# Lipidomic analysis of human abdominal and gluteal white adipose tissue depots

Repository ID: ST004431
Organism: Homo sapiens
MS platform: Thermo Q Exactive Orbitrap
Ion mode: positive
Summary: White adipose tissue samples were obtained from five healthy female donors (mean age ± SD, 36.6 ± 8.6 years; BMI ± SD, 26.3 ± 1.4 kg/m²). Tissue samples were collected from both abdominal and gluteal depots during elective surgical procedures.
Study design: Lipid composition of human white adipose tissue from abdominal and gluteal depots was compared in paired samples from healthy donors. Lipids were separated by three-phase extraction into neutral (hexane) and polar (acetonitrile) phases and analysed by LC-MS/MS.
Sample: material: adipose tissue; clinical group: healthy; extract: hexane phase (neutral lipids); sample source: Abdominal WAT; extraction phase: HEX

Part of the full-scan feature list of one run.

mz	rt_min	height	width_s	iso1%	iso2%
398.1744	10.42	5.7e4	11	-	-
780.6361	10.47	3.9e5	19	52	-
533.4555	10.47	2.6e5	19	35	-
576.4992	10.47	2.1e5	22	-	-
642.5322	10.47	1.8e5	94	54	-
385.2107	10.47	1.3e5	513	-	-
311.9296	10.47	1.3e5	334	-	-
314.1474	10.47	1.3e5	329	-	-
511.4738	10.47	1.2e5	13	-	-
647.4868	10.47	8.5e4	11	-	-
370.1291	10.47	7.9e4	267	-	-
385.1547	10.47	7.2e4	141	-	-
774.2536	10.51	1.3e6	11	72	54
561.4501	10.51	5.9e5	11	-	-
556.4940	10.51	4.7e5	21	36	-
624.8485	10.51	1.1e5	187	-	-
586.5421	10.51	8.4e4	318	-	-
411.1199	10.51	7.6e4	176	-	-
879.8196	10.51	6.8e4	94	-	-
577.4444	10.55	6.1e5	27	-	-
754.6198	10.55	1.7e5	27	-	-
492.8853	10.55	9.2e4	540	-	-
663.3793	10.60	8.9e5	19	51	-
745.4919	10.60	8.8e5	16	64	-
648.4288	10.60	3.8e5	11	-	-
780.5334	10.60	3.1e5	19	61	-
563.4670	10.60	2.9e5	13	-	-
670.4106	10.60	2.4e5	13	-	-
458.3482	10.60	1.3e5	19	-	-
371.3273	10.60	1.2e5	38	-	-
736.5429	10.64	1.5e6	16	52	14
607.3924	10.64	1.5e6	11	34	-
722.5299	10.64	1.2e6	19	-	-
752.5378	10.64	1.1e6	21	62	21
731.4921	10.64	7.6e5	16	60	-
721.5074	10.64	7.5e5	19	-	-
706.4947	10.64	7.4e5	11	42	-
821.4100	10.64	5.2e5	11	60	-
770.4152	10.64	5.1e5	11	57	-
743.3927	10.64	4.6e5	11	-	-
1045.6489	10.64	3.1e5	19	66	-
792.6048	10.64	3.0e5	13	-	-
720.5130	10.64	2.7e5	13	-	-
750.5228	10.64	2.3e5	16	51	-
383.3158	10.64	2.1e5	16	-	-
794.7244	10.64	1.8e5	21	-	-
702.5367	10.64	1.7e5	35	-	-
641.8394	10.64	1.5e5	78	-	-
257.1370	10.64	1.3e5	201	-	-
663.5010	10.69	1.4e6	16	48	-
708.5764	10.69	3.7e5	21	-	-
553.4151	10.69	3.6e5	461	-	-
686.4984	10.69	2.3e5	21	-	-
668.6202	10.69	1.6e5	21	-	-
296.2308	10.69	1.4e5	709	-	-
446.3486	10.69	1.4e5	51	-	-
371.2801	10.69	1.3e5	75	-	-
272.9450	10.69	1.3e5	307	-	-
283.2271	10.69	1.0e5	677	-	-
835.5243	10.73	5.1e5	21	51	-
1075.7117	10.73	3.5e5	24	82	50
564.4994	10.78	9.4e5	11	42	-
547.4728	10.78	7.3e5	11	38	-
722.5021	10.78	3.1e5	27	-	-
426.8425	10.78	1.0e5	81	-	-
334.8762	10.78	8.0e4	70	-	-
656.5836	10.78	7.2e4	75	-	-
582.5101	10.82	1.0e6	13	42	-
608.5261	10.82	8.9e5	14	44	-
587.4659	10.82	7.1e5	14	32	-
613.4816	10.82	4.6e5	13	-	-
637.9718	10.82	1.2e5	252	-	-
337.2741	10.82	1.1e5	73	-	-
307.8573	10.82	9.4e4	139	-	-
514.3768	10.82	8.4e4	174	-	-
522.5254	10.87	2.6e5	11	-	-
533.4547	10.87	1.8e5	14	-	-
317.8860	10.87	1.0e5	158	-	-
535.4015	10.87	7.6e4	67	-	-
474.3437	10.87	7.1e4	83	-	-
746.5647	10.87	6.3e4	62	-	-
479.2629	10.91	8.6e4	150	-	-
447.3836	10.91	7.4e4	22	-	-
518.3706	10.91	6.9e4	64	-	-
709.8260	10.91	6.6e4	38	-	-
256.9624	10.91	6.4e4	19	-	-
472.3643	10.91	5.7e4	22	-	-
392.2657	10.96	9.8e4	155	-	-
439.8170	10.96	9.7e4	120	-	-
518.4581	10.96	7.3e4	32	-	-
546.8327	10.96	6.7e4	67	-	-
1072.3102	11.00	4.6e5	11	99	96
550.2188	11.00	4.4e5	14	46	-
358.8546	11.00	9.4e4	155	-	-
396.9076	11.00	7.6e4	155	-	-
376.2705	11.00	6.2e4	35	-	-
634.5420	11.05	1.0e6	21	42	-
639.4974	11.05	5.3e5	21	33	-
655.4718	11.05	1.2e5	13	-	-
306.8523	11.05	1.1e5	153	-	-
760.5854	11.05	9.8e4	21	-	-
553.3910	11.09	1.6e5	24	-	-
537.4389	11.09	1.4e5	11	-	-
267.2324	11.09	7.0e4	107	-	-
598.5056	11.14	1.3e6	16	37	-
603.4609	11.14	7.5e5	16	36	-
546.4561	11.14	3.4e5	16	-	-
619.4350	11.14	2.1e5	16	40	-
536.1668	11.14	1.1e5	177	-	-
270.2797	11.14	1.0e5	70	-	-
385.8737	11.14	9.0e4	150	-	-
272.2226	11.14	7.6e4	56	-	-
375.8450	11.14	6.8e4	35	-	-
378.9013	11.14	6.4e4	54	-	-
494.8309	11.14	5.7e4	29	-	-
538.5206	11.18	5.0e5	13	43	-
560.5024	11.18	3.8e5	13	-	-
593.4191	11.18	8.3e4	11	-	-
527.9063	11.18	8.1e4	83	-	-
579.4283	11.18	7.4e4	32	-	-
495.8350	11.18	6.8e4	21	-	-
356.9102	11.23	1.2e5	252	-	-
550.4180	11.23	1.1e5	179	-	-
299.2223	11.23	8.3e4	62	-	-
817.5737	11.23	8.1e4	72	-	-
255.1960	11.23	8.0e4	315	-	-
344.2438	11.23	6.4e4	19	-	-
907.7791	11.23	6.2e4	13	-	-
734.5703	11.27	1.0e5	21	-	-
284.8704	11.27	7.5e4	83	-	-
936.7516	11.27	7.2e4	16	-	-
624.5214	11.31	1.6e6	13	42	-
629.4770	11.31	1.2e6	11	39	-
608.5263	11.31	6.2e5	13	43	-
613.4819	11.31	4.2e5	11	-	-
614.4835	11.31	3.2e5	86	-	-
645.4494	11.31	3.2e5	11	53	-
652.5532	11.31	3.0e5	16	52	-
550.6299	11.36	9.6e4	64	-	-
682.5629	11.36	7.6e4	46	-	-
281.2118	11.36	6.7e4	51	-	-
252.9977	11.36	6.2e4	38	-	-
369.2644	11.36	6.1e4	19	-	-
441.8886	11.40	6.4e4	16	-	-
446.8890	11.45	6.6e4	80	-	-
374.0639	11.45	6.5e4	22	-	-
269.1754	11.45	6.1e4	32	-	-
686.5572	11.49	1.8e5	24	-	-
429.3737	11.49	1.5e5	56	-	-
739.6293	11.49	6.9e4	24	-	-
400.1825	11.49	6.5e4	46	-	-
328.3217	11.49	6.4e4	21	-	-
686.4971	11.49	5.6e4	35	-	-
658.5422	11.54	1.2e6	11	41	-
663.4974	11.54	7.2e5	11	46	-
736.6103	11.54	9.1e4	91	-	-
563.8227	11.54	6.6e4	27	-	-
586.5057	11.58	2.2e5	19	-	-
591.4613	11.58	1.3e5	19	-	-
596.5280	11.58	1.3e5	11	-	-
408.2314	11.58	8.9e4	145	-	-
375.3224	11.58	7.9e4	112	-	-
372.0667	11.58	6.0e4	48	-	-
848.2739	11.63	7.2e5	13	83	67
302.1450	11.63	1.5e5	176	-	-
907.7796	11.67	8.0e4	24	-	-
712.6092	11.67	6.7e4	48	-	-
676.5527	11.72	2.5e5	19	44	-
860.5970	11.72	8.4e4	150	-	-
768.6360	11.72	7.1e4	24	-	-
439.8730	11.72	6.3e4	51	-	-
504.3625	11.72	5.9e4	24	-	-
429.1231	11.72	5.6e4	13	-	-
582.5947	11.76	1.5e6	13	40	-
650.5370	11.76	3.8e5	16	41	-
575.4920	11.76	3.5e5	13	-	-
655.4926	11.76	2.5e5	16	-	-
568.5790	11.76	1.3e5	13	-	-
700.5750	11.76	1.2e5	43	-	-
628.4993	11.76	7.2e4	30	-	-
617.4770	11.76	7.0e4	16	-	-
259.1910	11.76	6.9e4	56	-	-
453.8626	11.76	6.5e4	72	-	-
495.8350	11.76	6.4e4	38	-	-
342.8694	11.76	6.3e4	62	-	-
460.2934	11.76	6.0e4	35	-	-
612.5228	11.81	1.0e5	27	-	-
452.2348	11.81	7.6e4	145	-	-
824.7692	11.81	7.4e4	64	-	-
279.1807	11.81	7.3e4	120	-	-
261.0929	11.81	6.1e4	19	-	-
675.5177	11.85	1.6e5	24	-	-
454.2938	11.85	7.4e4	64	-	-
651.3366	11.85	6.7e4	56	-	-
705.5064	11.90	2.3e5	16	-	-
571.4616	11.90	9.2e4	126	-	-
504.8612	11.90	7.7e4	67	-	-
400.1822	11.90	7.0e4	27	-	-
702.5677	11.94	4.4e5	13	44	-
665.5132	11.94	4.1e5	16	43	-
1147.3298	11.94	3.5e5	8	104	-
707.5237	11.94	2.7e5	11	-	-
670.5625	11.94	2.1e5	56	51	-
714.5907	11.94	1.0e5	37	-	-
552.1980	11.94	7.3e4	126	-	-
660.5578	11.98	6.2e5	19	42	-
634.5418	11.98	5.5e5	13	48	-
631.4712	11.98	5.5e5	13	-	-
639.4974	11.98	3.9e5	11	-	-
317.1156	11.98	9.6e4	158	-	-
964.7825	11.98	9.2e4	16	-	-
461.3650	11.98	8.8e4	94	-	-
513.4200	11.98	6.3e4	64	-	-
710.4743	12.03	6.3e5	11	50	-
623.3694	12.03	3.0e5	11	-	-
311.2582	12.03	2.5e5	24	-	-
657.4686	12.03	2.3e5	11	-	-
285.2429	12.03	1.8e5	29	-	-
938.7671	12.03	1.3e5	21	81	-
676.5265	12.03	1.3e5	16	-	-
722.5942	12.03	1.0e5	21	-	-
476.3085	12.03	6.7e4	32	-	-
315.2538	12.03	6.5e4	54	-	-
605.4554	12.07	7.3e5	13	38	-
384.2082	12.07	7.0e5	182	16	-
406.2808	12.07	6.2e5	333	-	-
399.1788	12.07	3.5e5	319	-	-
744.1710	12.07	3.4e5	16	70	55
549.4886	12.07	2.6e5	19	-	-
633.4895	12.07	2.5e5	13	-	-
696.5773	12.07	2.4e5	19	42	-
701.5310	12.07	1.1e5	11	-	-
696.6507	12.07	1.0e5	13	-	-
491.3764	12.07	8.6e4	77	-	-
754.6197	12.07	8.4e4	35	-	-
682.3643	12.07	7.7e4	24	-	-
469.3939	12.07	7.5e4	163	-	-
561.1106	12.07	6.4e4	21	-	-
483.8432	12.07	6.4e4	37	-	-
558.5106	12.12	4.7e5	16	-	-
523.4733	12.12	1.0e5	11	-	-
659.4833	12.16	1.6e5	99	-	-
657.4874	12.21	9.3e5	11	-	-
664.5886	12.21	4.0e5	13	48	-
437.3466	12.21	3.5e5	273	-	-
728.6064	12.21	9.5e4	13	-	-
429.2614	12.21	8.1e4	110	-	-
337.2357	12.21	7.5e4	115	-	-
358.2016	12.25	2.4e5	381	31	-
689.5329	12.25	1.2e5	45	-	-
546.4019	12.25	7.5e4	142	-	-
577.4454	12.25	6.9e4	11	-	-
631.4707	12.29	1.4e6	13	41	-
337.2740	12.29	5.4e5	16	-	-
575.5043	12.29	4.7e5	13	41	-
659.5059	12.29	4.7e5	11	-	-
683.4854	12.29	2.8e5	13	-	-
564.4998	12.29	2.6e5	11	-	-
569.4555	12.29	1.7e5	11	-	-
684.5788	12.29	1.5e5	88	-	-
289.2743	12.29	8.8e4	161	-	-
433.3325	12.29	8.8e4	110	-	-
270.2796	12.29	6.8e4	27	-	-
374.0637	12.29	6.0e4	24	-	-
574.5419	12.34	1.8e5	13	-	-
356.2891	12.34	9.2e4	158	-	-
866.7798	12.34	7.6e4	62	-	-
907.7794	12.34	7.5e4	32	-	-
281.2117	12.34	7.0e4	43	-	-
817.5733	12.34	6.9e4	32	-	-
676.5523	12.38	2.2e5	11	-	-
524.5415	12.38	2.0e5	11	-	-
324.2175	12.38	1.2e5	273	-	-
514.8775	12.38	6.7e4	29	-	-
476.3089	12.38	6.6e4	27	-	-
550.5572	12.43	4.6e5	11	-	-
934.8089	12.43	2.8e5	11	60	-
939.7642	12.43	2.7e5	13	-	-
920.7565	12.43	1.2e5	77	54	-
424.8979	12.43	1.2e5	271	-	-
414.1837	12.43	8.4e4	120	-	-
545.5096	12.47	3.5e5	11	-	-
577.4821	12.47	1.7e5	13	-	-
336.1293	12.47	1.5e5	176	-	-
667.5309	12.47	1.0e5	13	-	-
654.5666	12.52	1.3e6	27	42	10
647.4662	12.52	1.1e6	19	39	12
908.7926	12.52	1.6e5	19	-	-
662.5736	12.52	1.5e5	19	-	-
703.5462	12.52	1.0e5	37	-	-
349.0608	12.52	9.6e4	150	-	-
372.1668	12.52	8.1e4	158	-	-
551.5523	12.56	1.8e5	11	-	-
412.8540	12.56	9.0e4	150	-	-
325.2013	12.56	7.5e4	21	-	-
362.2909	12.56	7.1e4	99	-	-
621.4510	12.61	3.9e5	13	-	-
623.4543	12.61	8.4e4	24	-	-
905.8372	12.61	7.1e4	59	-	-
372.0667	12.61	6.9e4	21	-	-
794.7243	12.61	6.1e4	24	-	-
605.4768	12.65	1.4e6	13	41	-
940.7792	12.65	2.0e5	43	60	-
417.3465	12.65	9.9e4	160	-	-
342.8694	12.65	6.3e4	29	-	-
597.4870	12.69	4.7e5	11	-	-
529.4630	12.69	4.6e5	11	37	-
624.5577	12.69	2.5e5	16	38	-
629.5149	12.69	1.9e5	13	-	-
683.5234	12.74	1.4e6	24	46	8
679.5715	12.74	9.6e5	24	-	-
922.2927	12.74	4.8e5	11	91	85
699.4976	12.74	3.8e5	19	39	-
568.4287	12.74	2.4e5	11	-	-
743.5807	12.74	1.9e5	32	62	-
707.6015	12.74	1.4e5	19	-	-
461.8299	12.74	7.6e4	56	-	-
673.4818	12.78	1.2e6	13	44	-
680.5834	12.78	1.1e6	13	49	-
393.2992	12.78	5.3e5	179	27	-
603.4975	12.78	3.6e5	16	42	-
738.6256	12.78	3.5e5	40	44	-
598.5419	12.78	3.1e5	16	40	-
712.6095	12.78	2.4e5	35	47	-
769.5968	12.78	1.7e5	43	57	-
717.5650	12.78	1.6e5	21	41	-
700.5744	12.78	8.2e4	19	-	-
916.7982	12.78	8.1e4	53	-	-
644.5628	12.83	3.1e5	16	45	-
649.5182	12.83	2.1e5	13	-	-
795.6129	12.83	1.8e5	21	-	-
527.9063	12.83	7.4e4	48	-	-
577.4813	12.87	2.5e5	13	-	-
709.8265	12.87	8.0e4	45	-	-
446.8888	12.87	7.0e4	53	-	-
824.7681	12.87	7.0e4	27	-	-
790.6569	12.92	2.6e5	19	55	-
505.3537	12.92	1.1e5	131	-	-
315.2537	12.92	7.3e4	48	-	-
419.3527	12.96	1.2e6	13	28	-
709.5399	12.96	1.2e6	24	-	-
531.4786	12.96	1.1e6	13	39	-
562.5207	12.96	6.3e5	13	37	-
614.5368	12.96	4.8e5	19	46	-
714.5892	12.96	3.0e5	13	-	-
619.4922	12.96	2.7e5	19	-	-
732.6148	12.96	2.4e5	24	-	-
711.5450	12.96	1.4e5	19	-	-
385.1547	12.96	9.1e4	147	-	-
427.8474	12.96	9.0e4	158	-	-
257.1000	12.96	8.1e4	123	-	-
504.8609	12.96	8.1e4	51	-	-
546.8325	12.96	8.1e4	67	-	-
257.1904	12.96	7.6e4	24	-	-
561.1107	12.96	7.3e4	35	-	-
325.2377	12.96	6.2e4	27	-	-
414.2706	13.00	1.1e6	179	15	-
764.6414	13.00	3.4e5	40	47	-
313.3664	13.00	1.1e5	273	-	-
415.1067	13.00	8.9e4	155	-	-
455.3145	13.00	8.5e4	153	-	-
301.9009	13.00	8.3e4	158	-	-
454.8664	13.00	7.4e4	72	-	-
865.7695	13.00	7.1e4	43	-	-
300.8959	13.05	2.1e5	758	-	-
436.8718	13.05	1.2e5	257	-	-
270.2150	13.05	8.3e4	43	-	-
371.2803	13.05	6.8e4	13	-	-
710.5429	13.09	5.8e5	21	-	-
724.6088	13.09	2.1e5	128	54	-
491.3761	13.09	7.7e4	22	-	-
341.2330	13.09	7.7e4	19	-	-
362.2906	13.09	7.2e4	22	-	-
337.2356	13.09	6.9e4	16	-	-
457.2739	13.09	6.6e4	27	-	-
301.1416	13.14	8.2e5	179	-	-
725.5138	13.14	3.3e5	27	56	-
469.3302	13.14	1.6e5	176	-	-
530.5161	13.14	1.4e5	11	-	-
733.6189	13.14	1.2e5	19	-	-
372.1367	13.14	1.0e5	171	-	-
426.8426	13.14	8.5e4	69	-	-
385.2353	13.14	7.7e4	19	-	-
281.2119	13.14	6.2e4	11	-	-
441.2986	13.18	3.6e5	182	31	-
896.7141	13.18	2.1e5	11	-	-
901.6699	13.18	1.5e5	11	-	-
683.5237	13.23	1.3e6	16	43	-
698.5937	13.23	3.9e5	22	51	-
699.4974	13.23	3.8e5	16	48	-
478.8449	13.23	9.9e4	158	-	-
261.1115	13.23	8.7e4	176	-	-
335.1260	13.28	6.6e5	176	-	-
640.5526	13.28	5.0e5	24	46	-
645.5075	13.28	3.0e5	24	39	-
703.5477	13.28	2.4e5	22	-	-
759.5538	13.28	1.3e5	11	-	-
532.3864	13.28	9.2e4	158	70	-
253.1804	13.28	7.9e4	19	-	-
424.2035	13.28	7.3e4	27	-	-
